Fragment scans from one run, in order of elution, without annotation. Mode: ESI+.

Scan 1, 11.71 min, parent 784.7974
#mass/charge,Intensity
234.102,8
244.096,36
245.062,5
262.097,100
263.107,8
362.136,8
523.197,18
541.148,7
623.281,6
756.289,9

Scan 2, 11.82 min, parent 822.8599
#mass/charge,Intensity
400.110,47
401.129,12
561.161,64
562.181,18
563.135,4
661.203,100
662.219,31
663.192,7

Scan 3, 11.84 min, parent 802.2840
#mass/charge,Intensity
784.353,100
785.302,47

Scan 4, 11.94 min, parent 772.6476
#mass/charge,Intensity
266.106,11
350.161,37
384.146,80
385.120,17
511.207,26
545.228,19
611.257,100
612.301,21
645.265,52
646.263,10

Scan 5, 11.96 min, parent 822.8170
#mass/charge,Intensity
400.127,37
561.160,52
562.142,14
659.233,8
661.219,100
662.251,23
746.343,11
747.362,7
792.295,28
793.308,14

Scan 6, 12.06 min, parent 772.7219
#mass/charge,Intensity
266.154,7
350.187,35
384.159,80
385.176,21
511.210,29
545.209,13
611.270,100
612.254,23
645.252,44
646.240,12

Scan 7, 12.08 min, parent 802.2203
#mass/charge,Intensity
784.352,100
785.287,49

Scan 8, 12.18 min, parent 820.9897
#mass/charge,Intensity
280.049,5
384.148,21
398.155,44
399.144,11
545.179,10
559.247,21
560.156,7
659.269,100
660.263,36
661.303,6

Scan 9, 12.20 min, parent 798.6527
#mass/charge,Intensity
244.116,85
245.128,19
258.141,83
262.134,100
263.082,15
276.157,54
376.150,17
523.224,18
537.214,31
670.295,16

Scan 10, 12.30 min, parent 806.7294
#mass/charge,Intensity
266.087,14
284.088,4
384.164,100
385.145,18
402.182,6
545.194,39
546.224,14
645.249,99
646.218,26
647.237,5

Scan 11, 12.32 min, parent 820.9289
#mass/charge,Intensity
384.165,28
398.203,59
399.215,15
400.114,20
545.224,13
559.234,27
561.171,24
659.246,100
660.277,36
661.225,33

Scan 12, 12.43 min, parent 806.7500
#mass/charge,Intensity
266.059,9
284.095,5
384.150,86
385.177,16
402.136,5
545.215,36
546.212,10
645.239,100
646.229,22
647.152,3

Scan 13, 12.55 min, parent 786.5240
#mass/charge,Intensity
244.102,20
262.056,30
364.190,18
384.145,60
417.298,25
435.287,100
453.244,19
625.227,44
645.150,20
707.419,35

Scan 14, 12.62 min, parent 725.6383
#mass/charge,Intensity
405.294,11
417.272,12
423.323,10
435.313,100
436.301,25
453.278,51
454.212,11
695.369,7
707.139,9
707.516,6

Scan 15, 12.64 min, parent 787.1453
#mass/charge,Intensity
262.110,10
384.167,16
409.260,12
417.283,15
435.307,100
453.267,26
625.230,17
671.508,11
707.170,25
707.420,24

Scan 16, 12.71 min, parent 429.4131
#mass/charge,Intensity
241.178,17
285.155,18
287.180,42
305.175,11
365.281,10
383.330,36
384.288,11
393.271,14
411.281,100
412.305,25

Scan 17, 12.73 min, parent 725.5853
#mass/charge,Intensity
405.304,18
417.302,12
423.271,9
435.295,100
436.303,25
453.283,67
454.206,10
695.434,9
707.039,7
707.444,9

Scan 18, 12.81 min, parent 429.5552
#mass/charge,Intensity
241.207,16
285.143,23
287.129,40
303.143,13
365.319,12
383.279,44
393.281,24
410.252,24
411.298,100
412.324,29

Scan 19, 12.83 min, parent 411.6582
#mass/charge,Intensity
190.029,13
199.094,10
283.208,21
285.143,15
286.181,13
287.184,9
365.201,12
375.264,14
393.291,100
394.336,24

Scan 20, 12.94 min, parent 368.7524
#mass/charge,Intensity
143.085,81
185.116,50
186.178,100
240.178,56
258.959,54
268.021,46
311.272,60
314.147,49
338.334,59
351.207,64

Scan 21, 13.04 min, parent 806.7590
#mass/charge,Intensity
266.135,10
284.108,4
384.164,80
385.138,18
402.164,7
545.177,37
546.273,8
645.231,100
646.227,29
647.269,5

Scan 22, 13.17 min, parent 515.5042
#mass/charge,Intensity
395.297,100
396.278,23
435.272,25

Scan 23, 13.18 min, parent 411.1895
#mass/charge,Intensity
173.072,4
175.091,12
191.071,26
213.064,5
215.116,4
227.094,5
267.150,8
323.130,6
393.274,100
394.296,30

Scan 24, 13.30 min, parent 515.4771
#mass/charge,Intensity
256.285,9
257.279,12
283.244,7
284.186,6
347.189,6
395.321,100
396.295,21
435.308,55
436.284,17
484.317,4

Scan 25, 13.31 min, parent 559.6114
#mass/charge,Intensity
238.990,3
265.075,3
439.323,100
440.348,24
441.343,3
479.281,27
480.251,8

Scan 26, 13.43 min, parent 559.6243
#mass/charge,Intensity
378.730,5
405.039,8
414.196,33
415.109,6
439.330,100
440.309,21
479.322,49
480.344,12
542.395,5
543.209,6

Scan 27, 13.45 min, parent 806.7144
#mass/charge,Intensity
266.139,12
384.161,94
385.157,21
386.192,6
545.220,38
546.215,12
645.259,100
646.231,33
647.232,6
790.508,10

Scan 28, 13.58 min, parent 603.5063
#mass/charge,Intensity
483.362,100
484.340,25
485.381,3
499.352,3
523.336,22
524.312,5

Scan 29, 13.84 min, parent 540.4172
#mass/charge,Intensity
256.289,73
257.220,18
265.288,15
283.266,28
284.308,37
285.262,13
311.283,100
312.234,21
327.146,20
523.227,17

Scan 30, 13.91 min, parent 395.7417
#mass/charge,Intensity
251.148,32
269.192,47
271.192,16
293.200,46
307.204,17
311.179,100
312.156,20
325.212,23
377.299,83
378.277,29

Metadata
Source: Fungi
Mass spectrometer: amaZon X
Preparation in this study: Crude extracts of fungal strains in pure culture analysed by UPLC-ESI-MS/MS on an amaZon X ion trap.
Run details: setting: root endosphere isolate; method: UPLC-ESI-MS/MS, amaZon X; material: crude extract of pure fungal culture
Study: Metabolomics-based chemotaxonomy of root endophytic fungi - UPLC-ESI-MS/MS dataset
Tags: Endophytes, Fungi
